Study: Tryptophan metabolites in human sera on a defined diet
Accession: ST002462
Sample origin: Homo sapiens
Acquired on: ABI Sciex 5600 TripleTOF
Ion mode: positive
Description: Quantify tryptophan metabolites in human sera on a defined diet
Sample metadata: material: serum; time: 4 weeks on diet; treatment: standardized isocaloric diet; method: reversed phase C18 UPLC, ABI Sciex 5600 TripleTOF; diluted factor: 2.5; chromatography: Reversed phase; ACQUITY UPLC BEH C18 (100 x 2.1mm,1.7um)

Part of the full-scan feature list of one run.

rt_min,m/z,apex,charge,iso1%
2.65,211.130,4.2e2,-,-
2.65,185.100,3.5e2,-,-
2.65,126.974,2.1e2,-,-
2.65,199.126,1.7e2,-,-
2.65,226.284,1.5e2,-,-
2.65,165.074,1.2e2,-,-
2.65,139.124,1.1e2,-,-
2.65,144.994,1.1e2,-,-
2.65,182.097,1.1e2,-,-
2.65,122.070,1.1e2,-,-
2.65,100.941,1.0e2,-,-
2.65,327.111,9.3e1,-,-
2.65,186.132,8.9e1,-,-
2.65,115.062,8.9e1,-,-
2.65,154.101,8.3e1,-,-
2.65,183.118,7.5e1,-,-
2.65,121.040,6.8e1,-,-
2.65,132.112,6.7e1,-,-
2.65,111.126,6.2e1,-,-
2.65,158.016,6.1e1,-,-
2.65,141.108,4.9e1,-,-
2.69,186.974,3.1e2,-,-
2.69,243.109,2.6e2,-,-
2.69,180.083,5.1e1,-,-
2.69,131.130,4.3e1,-,-
2.72,241.276,4.3e2,-,-
2.72,117.968,4.2e2,-,-
2.72,167.086,3.6e2,-,-
2.72,353.360,3.6e2,-,-
2.72,103.964,3.4e2,-,-
2.72,152.084,3.2e2,-,-
2.72,391.328,3.1e2,-,-
2.72,157.979,3.0e2,-,-
2.72,208.963,2.7e2,-,-
2.72,170.113,2.7e2,-,-
2.72,369.351,2.5e2,-,-
2.72,86.102,2.1e2,-,-
2.72,100.964,2.1e2,-,-
2.72,218.009,1.9e2,-,-
2.72,84.966,1.8e2,-,-
2.72,153.069,1.7e2,-,-
2.72,369.394,1.7e2,-,-
2.72,270.305,1.6e2,-,-
2.72,175.993,1.5e2,-,-
2.72,108.052,1.4e2,-,-
2.72,161.109,1.4e2,-,-
2.72,255.259,1.2e2,-,-
2.72,213.943,1.1e2,-,-
2.72,139.086,1.1e2,-,-
2.72,225.981,1.0e2,-,-
2.72,171.093,9.0e1,-,-
2.72,113.045,8.3e1,-,-
2.72,201.098,7.3e1,-,-
2.72,180.119,6.9e1,-,-
2.72,167.120,6.7e1,-,-
2.72,151.124,6.4e1,-,-
2.76,281.081,6.5e1,-,-
2.76,207.968,4.6e1,-,-
2.76,101.948,4.2e1,-,-
2.80,161.026,9.5e1,-,-
2.80,275.917,7.4e1,-,-
2.80,224.093,5.5e1,-,-
2.80,155.120,5.2e1,-,-
2.84,143.049,2.9e2,-,-
2.92,218.106,1.1e2,-,-
2.92,125.071,7.2e1,-,-
2.95,208.965,5.2e2,-,-
2.95,97.974,4.7e2,-,-
2.95,351.346,3.6e2,-,-
2.95,220.134,3.5e2,-,-
2.95,167.932,3.5e2,-,-
2.95,145.967,2.8e2,-,-
2.95,465.496,2.7e2,-,-
2.95,190.951,2.7e2,-,-
2.95,244.181,2.7e2,-,-
2.95,335.162,2.3e2,-,-
2.95,131.979,2.3e2,-,-
2.95,220.203,2.2e2,-,-
2.95,200.093,2.2e2,-,-
2.95,98.991,2.1e2,-,-
2.95,274.121,2.1e2,-,-
2.95,179.124,1.9e2,-,-
2.95,135.957,1.8e2,-,-
2.95,187.081,1.8e2,-,-
2.95,155.193,1.6e2,-,-
2.95,162.014,1.5e2,-,-
2.95,133.940,1.5e2,-,-
2.95,163.089,1.4e2,-,-
2.95,367.344,1.4e2,-,-
2.95,201.975,1.3e2,-,-
2.95,262.886,1.3e2,-,-
2.95,279.188,1.2e2,-,-
2.95,99.052,1.2e2,-,-
2.95,135.128,1.2e2,-,-
2.95,191.953,1.2e2,-,-
2.95,392.333,1.1e2,-,-
2.95,171.013,1.1e2,-,-
2.95,110.017,1.1e2,-,-
2.95,105.962,1.0e2,-,-
2.95,171.166,1.0e2,-,-
2.95,190.124,9.3e1,-,-
2.95,178.139,9.0e1,-,-
2.95,83.056,7.8e1,-,-
2.95,177.073,7.5e1,-,-
2.95,87.950,7.4e1,-,-
2.95,119.098,7.4e1,-,-
2.95,115.095,6.1e1,-,-
2.99,126.979,1.7e2,-,-
2.99,165.084,7.3e1,-,-
2.99,125.974,5.7e1,-,-
2.99,172.150,4.2e1,-,-
3.03,192.176,1.2e2,-,-
3.03,221.174,6.3e1,-,-
3.07,115.063,4.7e2,-,-
3.07,91.061,3.5e2,-,-
3.07,181.065,2.9e2,-,-
3.07,113.069,2.7e2,-,-
3.07,141.067,2.5e2,-,-
3.07,130.170,2.0e2,-,-
3.07,72.942,1.7e2,-,-
3.07,158.097,1.5e2,-,-
3.07,95.056,9.1e1,-,-
3.07,355.147,6.6e1,-,-
3.11,136.074,6.3e2,-,-
3.11,98.969,5.6e2,-,-
3.11,115.973,4.6e2,-,-
3.11,313.176,4.4e2,-,-
3.11,129.081,4.4e2,-,-
3.11,391.329,3.7e2,-,-
3.11,100.964,3.4e2,-,-
3.11,341.130,3.3e2,-,-
3.11,149.106,3.3e2,-,-
3.11,110.069,3.2e2,-,-
3.11,149.074,3.0e2,-,-
3.11,279.123,2.8e2,-,-
3.11,121.076,2.7e2,-,-
3.11,225.280,2.5e2,-,-
3.11,142.978,2.3e2,-,-
3.11,292.137,2.1e2,-,-
3.11,141.002,2.0e2,-,-
3.11,104.017,1.7e2,-,-
3.11,219.125,1.7e2,-,-
3.11,128.084,1.4e2,-,-
3.11,107.093,1.4e2,-,-
3.11,126.065,1.4e2,-,-
3.11,383.342,1.3e2,-,-
3.11,113.117,1.3e2,-,-
3.11,129.983,1.3e2,-,-
3.11,125.997,1.3e2,-,-
3.11,172.993,1.2e2,-,-
3.11,133.038,1.0e2,-,-
3.11,100.940,1.0e2,-,-
3.11,109.037,9.4e1,-,-
3.11,102.020,9.1e1,-,-
3.11,100.120,9.0e1,-,-
3.11,174.128,8.9e1,-,-
3.11,90.516,8.6e1,-,-
3.11,83.067,6.3e1,-,-
3.11,183.130,6.1e1,-,-
3.11,99.955,4.5e1,-,-
3.11,114.064,3.6e1,-,-
3.15,123.066,1.8e2,-,-
3.18,225.097,4.7e2,-,-
3.18,236.964,2.4e2,-,-
3.18,194.137,2.0e2,-,-
3.18,167.086,1.9e2,-,-
3.18,175.993,1.7e2,-,-
3.18,180.121,1.5e2,-,-
3.18,124.093,1.2e2,-,-
3.18,142.099,1.2e2,-,-
3.18,171.014,1.1e2,-,-
3.18,107.058,1.0e2,-,-
3.18,126.969,1.0e2,-,-
3.18,193.142,9.5e1,-,-
3.18,163.125,8.3e1,-,-
3.18,171.096,8.0e1,-,-
3.18,133.111,6.2e1,-,-
3.18,105.078,3.7e1,-,-
3.22,185.100,4.3e2,-,-
3.22,109.073,3.4e2,-,-
3.22,173.097,2.4e2,-,-
3.22,81.075,2.0e2,-,-
3.22,111.053,2.0e2,-,-
3.22,144.115,1.4e2,-,-
3.22,327.118,8.5e1,-,-
3.22,79.059,6.2e1,-,-
3.22,83.055,6.1e1,-,-
3.22,258.915,5.8e1,-,-
3.26,197.148,3.2e2,-,-
3.26,121.037,1.9e2,-,-
3.26,141.104,1.9e2,-,-
3.26,141.082,1.1e2,-,-
3.26,85.035,8.3e1,-,-
3.26,213.203,6.1e1,-,-
3.30,126.977,1.5e2,-,-
3.30,97.072,1.1e2,-,-
3.30,74.065,9.0e1,-,-
3.30,355.109,4.4e1,-,-
3.34,465.495,2.4e2,-,-
3.34,112.085,1.6e2,-,-
3.34,384.348,1.1e2,-,-
3.34,270.917,9.8e1,-,-
3.34,170.134,9.2e1,-,-
3.34,143.095,7.6e1,-,-
3.34,165.110,7.3e1,-,-
3.34,172.010,6.0e1,-,-
3.34,197.936,6.0e1,-,-
3.34,154.981,5.3e1,-,-
3.38,61.043,4.1e2,-,-
3.38,139.088,2.7e2,-,-
3.38,157.098,1.8e2,-,-
3.38,101.068,8.0e1,-,-
3.38,268.995,4.6e1,-,-
3.38,135.091,3.5e1,-,-
3.38,83.945,3.4e1,-,-
3.41,198.095,1.8e2,-,-
3.41,158.132,1.3e2,-,-
3.41,111.974,1.1e2,-,-
3.49,232.929,8.2e1,-,-
3.49,199.189,5.1e1,-,-
3.49,174.131,4.8e1,-,-
3.49,129.982,4.7e1,-,-
3.49,56.014,3.4e1,-,-
3.49,83.066,2.6e1,-,-
3.53,239.259,1.4e2,-,-
3.53,141.001,1.3e2,-,-
3.53,142.952,1.1e2,-,-
3.53,115.084,1.1e2,-,-
3.53,115.949,5.8e1,-,-
3.53,209.958,5.2e1,-,-
3.53,179.123,3.6e1,-,-
3.57,85.000,2.8e1,-,-
3.61,371.143,5.6e2,-,-
3.61,113.972,5.0e2,-,-
3.61,100.964,3.7e2,-,-
3.61,181.101,3.7e2,-,-
3.61,126.067,3.5e2,-,-
3.61,99.052,3.5e2,-,-
3.61,124.096,3.0e2,-,-
3.61,158.168,2.2e2,-,-
3.61,117.968,2.1e2,-,-
3.61,182.979,2.1e2,-,-
3.61,113.117,1.7e2,-,-
3.61,184.114,1.6e2,-,-
3.61,180.083,1.6e2,-,-
3.61,169.114,1.5e2,-,-
3.61,169.064,1.5e2,-,-
3.61,354.360,1.5e2,-,-
3.61,153.143,1.4e2,-,-
3.61,313.179,1.4e2,-,-
3.61,96.051,1.1e2,-,-
3.61,114.064,8.3e1,-,-
3.64,121.039,1.4e2,-,-
3.68,118.096,4.6e2,-,-
3.68,127.050,3.1e2,-,-
3.68,140.105,3.0e2,-,-
3.68,118.132,2.5e2,-,-
3.68,141.067,2.2e2,-,-
3.68,94.973,2.0e2,-,-
3.68,111.974,1.9e2,-,-
3.68,197.934,1.9e2,-,-
3.68,119.097,1.5e2,-,-
3.68,158.017,1.4e2,-,-
3.68,170.136,1.3e2,-,-
3.68,253.207,1.2e2,-,-
3.68,160.981,1.1e2,-,-
3.68,384.343,1.1e2,-,-
3.68,115.060,1.1e2,-,-
3.68,101.947,7.8e1,-,-
3.68,140.000,7.2e1,-,-
3.68,81.058,6.0e1,-,-
3.68,127.157,5.6e1,-,-
3.68,236.193,5.1e1,-,-
3.68,97.110,4.4e1,-,-
3.68,136.034,3.9e1,-,-
3.72,166.102,3.2e2,-,-
3.76,132.114,2.7e2,-,-
3.76,210.133,2.5e2,-,-
3.76,297.290,1.2e2,-,-
3.76,95.056,9.9e1,-,-
3.76,168.119,7.9e1,-,-
3.76,100.120,7.5e1,-,-
3.76,172.008,7.2e1,-,-
3.76,107.058,7.2e1,-,-
3.76,118.948,6.9e1,-,-
3.76,116.116,5.0e1,-,-
3.76,122.071,4.8e1,-,-
3.76,85.107,4.3e1,-,-
3.80,210.945,5.0e2,-,-
3.80,195.121,2.6e2,-,-
3.80,236.964,2.0e2,-,-
3.80,171.094,1.2e2,-,-
3.80,155.097,1.0e2,-,-
3.80,167.088,9.5e1,-,-
3.80,137.074,8.7e1,-,-
3.80,123.127,8.1e1,-,-
3.80,230.128,7.6e1,-,-
3.80,174.127,6.0e1,-,-
3.80,87.949,6.0e1,-,-
3.80,103.047,3.7e1,-,-
3.80,97.036,3.6e1,-,-
3.84,181.102,4.9e2,-,-
3.84,239.113,4.5e2,-,-
3.84,163.091,2.2e2,-,-
3.84,372.144,2.1e2,-,-
3.84,135.092,1.6e2,-,-
3.84,153.069,1.3e2,-,-
3.84,183.119,1.1e2,-,-
3.84,160.110,9.4e1,-,-
3.84,351.344,8.5e1,-,-
3.84,163.126,8.3e1,-,-
3.84,82.020,6.5e1,-,-
3.87,113.068,1.2e2,-,-
3.87,130.079,4.8e1,-,-
3.91,313.179,3.3e2,-,-
3.91,136.933,3.2e2,-,-
3.91,288.931,3.0e2,-,-
3.91,170.097,2.5e2,-,-
3.91,177.965,2.5e2,-,-
3.91,234.116,2.5e2,-,-
3.91,464.487,2.4e2,-,-
3.91,139.088,2.2e2,-,-
3.91,102.099,2.2e2,-,-
3.91,223.086,2.1e2,-,-
3.91,270.917,2.0e2,-,-
3.91,156.116,1.9e2,-,-
3.91,145.062,1.7e2,-,-
3.91,212.995,1.7e2,-,-
3.91,128.080,1.7e2,-,-
3.91,268.995,1.6e2,-,-
3.91,225.984,1.6e2,-,-
3.91,193.938,1.5e2,-,-
3.91,235.193,1.4e2,-,-
3.91,160.145,1.3e2,-,-
3.91,169.112,1.2e2,-,-
3.91,194.101,1.2e2,-,-
3.91,157.112,1.1e2,-,-
3.91,369.393,1.1e2,-,-
3.91,196.933,1.1e2,-,-
3.91,86.066,1.1e2,-,-
3.91,381.322,1.0e2,-,-
3.91,199.189,1.0e2,-,-
3.91,153.073,9.6e1,-,-
3.91,200.150,9.2e1,-,-
3.91,162.013,9.1e1,-,-
3.91,157.003,9.0e1,-,-
3.91,255.257,8.3e1,-,-
3.91,160.114,8.2e1,-,-
3.91,367.337,8.1e1,-,-
3.91,230.973,7.9e1,-,-
3.91,178.103,7.4e1,-,-
3.91,185.941,7.1e1,-,-
3.91,68.998,7.0e1,-,-
3.91,181.115,7.0e1,-,-
3.91,141.080,6.9e1,-,-
3.91,229.169,5.9e1,-,-
3.91,358.240,4.9e1,-,-
3.91,88.081,4.9e1,-,-
3.91,146.130,4.7e1,-,-
3.95,158.132,6.4e2,-,-
3.95,231.144,4.9e2,-,-
3.95,146.073,1.7e2,-,-
3.95,182.099,9.7e1,-,-
3.95,167.124,8.9e1,-,-
3.95,202.161,8.7e1,-,-
3.95,196.114,7.3e1,-,-
3.95,189.027,6.4e1,-,-
3.95,161.112,6.3e1,-,-
3.95,202.971,5.8e1,-,-
3.95,75.950,4.7e1,-,-
3.95,160.978,4.4e1,-,-
3.99,236.968,2.4e2,-,-
3.99,161.985,1.6e2,-,-
3.99,225.097,1.4e2,-,-
3.99,142.951,1.2e2,-,-
3.99,202.127,9.4e1,-,-
3.99,355.149,9.3e1,-,-
3.99,268.992,8.1e1,-,-
3.99,121.075,7.5e1,-,-
3.99,186.130,7.4e1,-,-
3.99,309.877,7.2e1,-,-
3.99,218.951,6.5e1,-,-
3.99,152.084,5.4e1,-,-
3.99,144.993,4.9e1,-,-
3.99,102.063,4.6e1,-,-
3.99,149.073,3.9e1,-,-
3.99,147.078,3.9e1,-,-
4.03,125.976,4.8e1,-,-
4.03,281.080,4.1e1,-,-
4.03,81.058,3.9e1,-,-
4.07,159.979,2.6e2,-,-
4.07,144.079,2.4e2,-,-
4.07,171.013,2.3e2,-,-
4.07,275.919,2.2e2,-,-
4.07,271.291,2.0e2,-,-
4.07,130.097,1.9e2,-,-
4.07,133.940,1.8e2,-,-
4.07,137.077,1.7e2,-,-
4.07,127.085,1.7e2,-,-
4.07,111.053,1.6e2,-,-
